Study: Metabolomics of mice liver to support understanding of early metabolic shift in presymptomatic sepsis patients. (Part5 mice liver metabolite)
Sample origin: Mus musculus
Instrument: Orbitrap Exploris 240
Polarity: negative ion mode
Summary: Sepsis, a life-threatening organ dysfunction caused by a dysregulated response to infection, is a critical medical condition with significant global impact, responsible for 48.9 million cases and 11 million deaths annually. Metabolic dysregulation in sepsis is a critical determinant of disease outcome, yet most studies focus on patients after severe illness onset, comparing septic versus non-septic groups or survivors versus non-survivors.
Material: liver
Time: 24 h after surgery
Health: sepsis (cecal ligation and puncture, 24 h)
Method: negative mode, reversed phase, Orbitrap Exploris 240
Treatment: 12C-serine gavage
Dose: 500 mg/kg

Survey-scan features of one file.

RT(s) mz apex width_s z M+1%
322 292.130 7.2e4 3 - -
322 228.960 3.4e4 18 - -
322 238.858 9.1e4 12 - -
322 267.848 5.2e4 26 - -
322 349.836 3.4e4 10 - -
323 312.095 4.9e4 3 - -
323 297.827 4.8e4 12 - -
323 318.798 3.8e4 8 - -
324 195.811 8.5e4 9 - -
324 242.852 3.9e4 25 - -
324 320.886 7.4e4 27 - -
324 466.817 3.4e4 25 - -
326 265.119 1.3e5 3 - -
326 144.067 6.1e4 3 - -
326 185.884 4.0e4 26 - -
326 231.871 1.0e5 26 - -
326 494.790 8.4e4 10 - -
326 265.851 7.4e4 26 - -
326 233.861 4.7e4 9 - -
326 265.890 4.1e4 8 - -
326 375.843 3.2e4 9 - -
327 326.830 1.7e5 10 - -
327 161.850 1.6e5 9 - -
327 187.873 9.6e4 9 - -
327 316.188 8.6e4 3 - -
327 133.907 7.3e4 7 - -
327 656.715 6.9e4 8 1 33
327 242.888 5.2e4 8 - -
327 157.899 4.7e4 9 - -
327 285.853 4.0e4 8 - -
328 163.847 1.7e5 8 - -
328 209.834 1.4e5 9 - -
328 238.875 1.1e5 9 - -
328 201.889 9.9e4 8 - -
328 279.099 9.8e4 3 - -
328 228.846 9.2e4 8 - -
328 172.830 7.6e4 27 - -
328 165.844 6.3e4 8 - -
328 224.895 6.2e4 9 - -
328 252.916 6.0e4 8 - -
328 554.720 5.0e4 26 - -
328 234.924 4.5e4 9 - -
328 192.929 4.3e4 26 - -
328 223.840 3.7e4 25 - -
329 167.928 1.4e5 9 - -
329 219.863 1.2e5 9 - -
329 148.879 1.1e5 10 - -
329 129.867 1.0e5 9 - -
329 197.808 1.0e5 10 - -
329 248.887 8.8e4 27 - -
329 213.873 7.9e4 8 - -
329 213.915 7.7e4 10 - -
329 482.790 7.2e4 13 - -
329 293.885 6.8e4 9 - -
329 189.870 6.3e4 9 - -
329 203.886 5.7e4 8 - -
329 230.843 5.7e4 8 - -
329 283.856 5.2e4 8 - -
329 279.906 5.1e4 8 - -
329 289.934 4.8e4 7 - -
329 143.884 4.4e4 8 - -
329 91.912 6.6e4 10 - -
330 431.037 1.4e5 4 - -
330 143.935 1.2e5 37 - -
330 332.964 1.0e5 4 - -
330 334.961 9.5e4 4 - -
330 375.003 8.0e4 4 - -
330 319.994 5.0e4 5 - -
330 199.007 4.3e4 5 - -
331 232.931 1.5e5 7 1 20
331 309.013 1.5e5 4 - -
331 315.049 1.4e5 4 - -
331 330.022 1.4e5 4 - -
331 463.983 1.3e5 4 - -
331 548.133 1.0e5 3 - -
331 638.917 9.9e4 4 - -
331 188.941 9.8e4 7 1 19
331 272.125 9.3e4 3 - -
331 434.980 7.1e4 4 - -
331 229.937 6.8e4 7 - -
331 143.952 5.7e4 6 - -
331 316.018 5.5e4 3 - -
331 482.143 4.0e4 3 - -
331 189.940 3.4e4 10 - -
331 191.020 3.4e4 6 - -
331 186.934 3.4e4 7 - -
331 326.060 2.0e5 3 - -
331 321.001 2.0e5 3 - -
331 263.026 1.9e5 3 - -
331 376.011 1.9e5 3 - -
331 488.178 1.8e5 3 - -
331 386.040 1.7e5 4 - -
331 436.136 1.5e5 3 - -
331 359.055 1.4e5 3 - -
331 154.089 1.2e5 3 - -
331 331.030 1.2e5 3 - -
331 480.145 1.2e5 3 - -
331 335.043 1.1e5 3 - -
331 390.150 1.1e5 3 - -
331 325.014 1.1e5 3 - -
331 457.146 1.1e5 3 - -
331 437.143 1.0e5 3 - -
331 171.116 1.0e5 3 - -
331 241.083 9.9e4 3 - -
331 262.018 9.2e4 3 - -
331 766.039 9.2e4 3 - -
331 305.989 9.2e4 3 - -
331 591.106 9.1e4 3 - -
331 429.978 8.9e4 3 - -
331 603.107 8.2e4 3 - -
331 240.109 8.0e4 3 - -
331 288.091 8.0e4 3 - -
331 355.060 7.5e4 3 - -
331 157.931 6.9e4 5 - -
331 316.057 6.9e4 3 - -
331 301.989 6.7e4 3 - -
331 322.998 6.7e4 3 - -
331 287.088 6.5e4 3 - -
331 378.008 6.4e4 3 - -
331 309.984 5.9e4 3 - -
331 302.080 5.7e4 3 - -
331 508.009 5.6e4 3 - -
331 473.988 5.3e4 3 - -
331 185.947 5.1e4 7 - -
331 272.048 5.1e4 3 - -
331 255.044 5.1e4 3 - -
331 290.058 5.0e4 3 - -
331 493.994 4.6e4 3 - -
331 175.942 4.5e4 7 - -
331 465.954 4.3e4 3 - -
331 334.097 4.0e4 3 - -
331 737.037 3.8e4 3 - -
331 621.913 3.8e4 3 - -
332 296.987 1.8e5 4 - -
332 355.076 1.6e5 5 - -
332 316.038 1.5e5 3 - -
332 298.984 1.3e5 4 - -
332 349.868 1.0e5 27 - -
332 557.155 9.7e4 3 - -
332 357.226 7.8e4 3 - -
332 277.060 6.3e4 4 - -
332 334.035 5.4e4 4 - -
332 609.913 4.6e4 4 - -
332 465.983 4.2e4 4 - -
333 306.010 3.5e4 3 - -
333 550.111 1.8e5 3 - -
333 504.106 9.4e4 2 - -
333 158.908 7.3e4 12 - -
334 291.942 1.8e5 3 - -
334 301.970 1.8e5 3 - -
334 376.982 1.6e5 3 - -
334 288.937 1.6e5 3 - -
334 117.056 1.5e5 3 - -
334 354.999 1.3e5 3 - -
334 312.951 1.3e5 3 - -
334 455.933 1.2e5 3 - -
334 254.976 1.2e5 3 - -
334 367.961 1.2e5 3 - -
334 318.010 1.1e5 3 - -
334 377.989 1.1e5 3 - -
334 300.963 1.0e5 3 - -
334 118.993 9.8e4 31 - -
334 422.987 8.5e4 3 - -
334 321.972 8.3e4 3 - -
334 306.999 8.1e4 3 - -
334 324.914 7.9e4 3 - -
334 366.953 7.8e4 3 - -
334 251.949 7.7e4 3 - -
334 630.866 7.2e4 3 - -
334 322.980 7.2e4 3 - -
334 326.992 6.5e4 2 - -
334 261.978 6.4e4 3 - -
334 147.045 5.9e4 3 - -
334 280.041 5.4e4 3 - -
334 426.930 5.3e4 3 - -
334 316.964 5.2e4 3 - -
334 253.967 5.0e4 3 - -
334 232.059 4.3e4 2 - -
334 301.933 4.2e4 3 - -
334 241.921 4.1e4 3 - -
334 325.984 3.8e4 3 - -
334 445.904 3.2e4 3 - -
335 290.934 1.1e5 3 - -
335 210.950 5.3e4 20 - -
335 179.981 4.0e4 12 - -
335 158.847 3.9e4 25 - -
335 311.943 3.4e4 3 - -
335 601.863 3.4e4 3 - -
335 247.112 1.7e5 3 - -
335 256.955 1.4e5 60 - -
335 392.035 5.6e4 3 - -
335 382.006 4.9e4 3 - -
335 174.829 4.7e4 13 - -
335 228.960 3.4e4 15 - -
336 246.965 4.1e4 50 - -
337 116.929 1.5e5 41 - -
337 195.811 1.4e5 14 - -
337 187.873 1.2e5 13 - -
337 293.885 1.1e5 12 - -
337 119.908 1.1e5 3 - -
337 199.899 1.0e5 27 - -
337 199.805 9.7e4 13 - -
337 213.873 9.3e4 13 - -
337 85.947 9.2e4 3 - -
337 133.907 8.8e4 22 - -
337 123.878 8.6e4 13 - -
337 189.870 8.2e4 13 - -
337 230.843 8.1e4 13 - -
337 279.905 7.5e4 13 - -
337 153.913 6.6e4 26 - -
337 143.884 5.9e4 13 - -
337 285.853 5.7e4 12 - -
337 150.876 5.4e4 14 - -
337 122.894 5.1e4 40 - -
337 275.918 4.0e4 13 - -
337 130.936 3.9e4 3 - -
337 169.907 3.8e4 12 - -
337 295.882 3.4e4 4 - -
337 218.817 3.4e4 4 - -
337 220.909 3.4e4 18 - -
337 155.909 3.2e4 12 - -
337 357.089 4.4e4 3 - -
337 258.146 3.7e4 3 - -
337 203.844 3.5e4 11 - -
338 201.124 4.9e4 3 - -
339 293.114 1.7e5 3 - -
339 216.981 4.0e4 3 - -
339 98.907 4.5e4 60 - -
340 279.135 1.7e5 3 - -
341 226.900 5.3e4 57 - -
341 187.109 4.7e4 3 - -
341 317.973 3.2e4 3 - -
342 197.808 1.6e5 14 - -
342 129.867 1.5e5 13 - -
342 238.875 1.4e5 13 - -
342 249.063 4.4e4 3 - -
342 171.879 4.0e4 13 - -
342 221.842 1.8e5 56 - -
342 257.819 1.0e5 34 - -
342 255.822 1.0e5 33 - -
342 259.816 3.6e4 33 - -
342 309.856 3.4e4 13 - -
344 165.844 7.6e4 12 - -
344 223.840 3.6e4 56 - -
344 209.834 1.9e5 12 - -
344 185.875 5.2e4 59 - -
345 219.863 1.6e5 13 - -
345 228.846 1.2e5 12 - -
345 656.715 8.3e4 27 - -
345 283.856 8.1e4 12 - -
345 242.887 7.3e4 12 - -
345 252.916 6.7e4 31 - -
345 240.872 4.9e4 13 - -
345 163.897 4.5e4 11 - -
345 265.890 4.4e4 12 - -
346 236.929 7.3e4 60 - -
346 279.135 4.0e4 5 - -
346 157.863 3.3e4 20 - -
347 358.198 3.8e4 3 - -
347 317.021 1.9e5 3 - -
347 88.040 1.3e5 3 - -
347 417.953 7.9e4 3 - -
347 380.942 7.2e4 3 - -
347 329.998 6.7e4 2 - -
347 288.067 6.5e4 3 - -
347 286.091 6.1e4 3 - -
347 304.996 6.0e4 3 - -
347 385.008 5.5e4 3 - -
347 421.209 4.2e4 3 - -
348 308.000 1.2e5 3 - -
348 259.130 8.1e4 3 - -
348 402.979 3.9e4 3 - -
349 382.101 1.6e5 3 - -
349 247.112 6.2e4 3 - -
350 187.109 1.8e5 4 - -
351 221.093 1.4e5 3 - -
351 245.114 6.4e4 2 - -
351 346.047 1.1e5 3 - -
351 223.902 9.4e4 37 - -
351 336.018 8.8e4 3 - -
352 91.912 7.5e4 29 - -
353 330.052 4.7e4 3 - -
354 587.245 5.2e4 3 2 38
355 252.830 3.3e4 39 - -
356 453.786 6.1e4 57 - -
356 285.909 4.8e4 113 - -
356 374.172 1.7e5 3 1 16
356 231.871 1.0e5 59 - -
356 498.785 4.2e4 33 - -
356 496.790 3.6e4 42 - -
357 311.107 3.7e4 4 - -
358 538.165 8.4e4 2 - -
358 678.278 1.1e5 3 - -
361 267.848 5.1e4 57 - -
361 185.884 4.4e4 58 - -
361 214.880 3.4e4 89 - -
361 130.087 3.3e4 3 - -
362 582.191 1.7e5 3 - -
362 300.193 8.4e4 3 - -
362 227.140 4.2e4 8 - -
363 233.097 2.2e5 3 - -
363 734.385 1.1e5 3 - -
364 293.151 1.6e5 3 - -
365 265.851 7.3e4 56 - -
365 278.115 2.1e5 3 - -
365 171.012 5.8e4 7 - -
365 334.144 5.1e4 2 - -
366 318.798 5.3e4 60 - -
366 340.836 3.7e4 27 - -
367 292.130 1.0e5 3 - -
367 330.204 6.1e4 3 - -
367 141.868 5.6e4 74 - -
367 143.865 3.7e4 27 - -
367 189.858 1.3e5 62 - -
367 221.093 9.6e4 2 - -
367 316.801 7.2e4 59 - -
367 288.157 5.7e4 3 - -
367 178.880 5.5e4 54 - -
367 155.897 4.7e4 35 - -
367 201.124 3.3e4 5 - -
368 261.128 2.0e5 3 - -
368 394.199 9.2e4 3 - -
368 346.162 5.7e4 3 - -
368 408.789 3.5e4 28 - -
369 199.887 4.9e4 82 - -
369 212.882 4.5e4 73 - -
369 315.117 4.4e4 5 - -
369 293.151 2.1e5 3 - -
369 203.082 1.5e5 3 - -
369 348.005 1.1e5 3 - -
369 349.013 1.1e5 3 - -
369 374.078 9.0e4 3 - -
369 364.049 8.5e4 3 - -
370 385.257 6.6e4 3 - -
370 354.021 4.9e4 3 - -
370 366.215 3.8e4 3 - -
370 356.018 3.3e4 4 - -
371 145.051 5.3e4 4 - -
371 190.054 9.5e4 3 - -
371 117.056 6.6e4 3 - -
371 243.033 3.6e4 3 - -
371 364.036 3.5e4 3 - -
372 185.845 2.0e5 50 - -
372 164.836 2.0e5 85 - -
372 187.861 1.9e5 74 - -
372 168.836 1.1e5 65 - -
372 172.830 9.6e4 69 - -
372 193.839 4.0e4 65 - -
372 191.843 3.7e4 40 - -
373 238.858 1.3e5 54 - -
373 210.867 5.8e4 50 - -
373 170.833 1.7e5 70 - -
373 275.880 5.7e4 58 - -
373 250.884 5.5e4 18 - -
373 388.173 4.6e4 3 - -
374 242.852 5.4e4 32 - -
375 261.128 1.4e5 3 - -
375 102.934 4.3e4 6 - -
375 322.141 4.7e4 3 - -
376 265.877 3.5e4 48 - -
376 214.867 3.5e4 37 - -
377 167.928 2.1e5 44 - -
377 201.889 1.4e5 56 - -
377 279.099 1.0e5 2 - -
377 85.947 8.5e4 17 - -
377 133.907 7.6e4 29 - -
377 157.899 6.7e4 44 - -
377 303.913 8.2e4 14 - -
377 289.934 7.5e4 18 - -
377 159.869 4.8e4 87 - -
377 305.861 4.0e4 6 - -
378 311.943 1.5e5 3 - -
378 301.914 1.5e5 3 - -
378 291.885 6.6e4 3 - -
378 282.989 3.8e4 3 - -
379 239.903 1.8e5 88 - -
379 153.900 1.4e5 70 - -
379 240.855 8.3e4 55 - -
379 204.897 5.8e4 58 - -
379 298.835 4.5e4 54 - -
379 158.082 3.7e4 3 - -
379 128.878 2.2e5 66 - -
379 354.021 2.1e5 3 - -
379 356.018 1.5e5 3 - -
379 248.887 1.5e5 68 - -
379 197.890 1.3e5 86 - -
379 366.046 1.2e5 3 - -
379 329.081 9.3e4 3 - -
379 297.143 7.3e4 3 - -
379 357.251 5.6e4 3 - -
379 407.193 5.0e4 3 - -
379 174.865 4.6e4 35 - -
379 331.081 4.1e4 3 - -
379 124.886 3.5e4 16 - -
381 290.115 8.6e4 3 - -
381 165.019 8.1e4 5 - -
381 676.325 1.1e5 3 2 51
381 235.858 6.4e4 39 - -
381 121.029 4.2e4 7 - -
382 259.130 4.8e4 3 - -
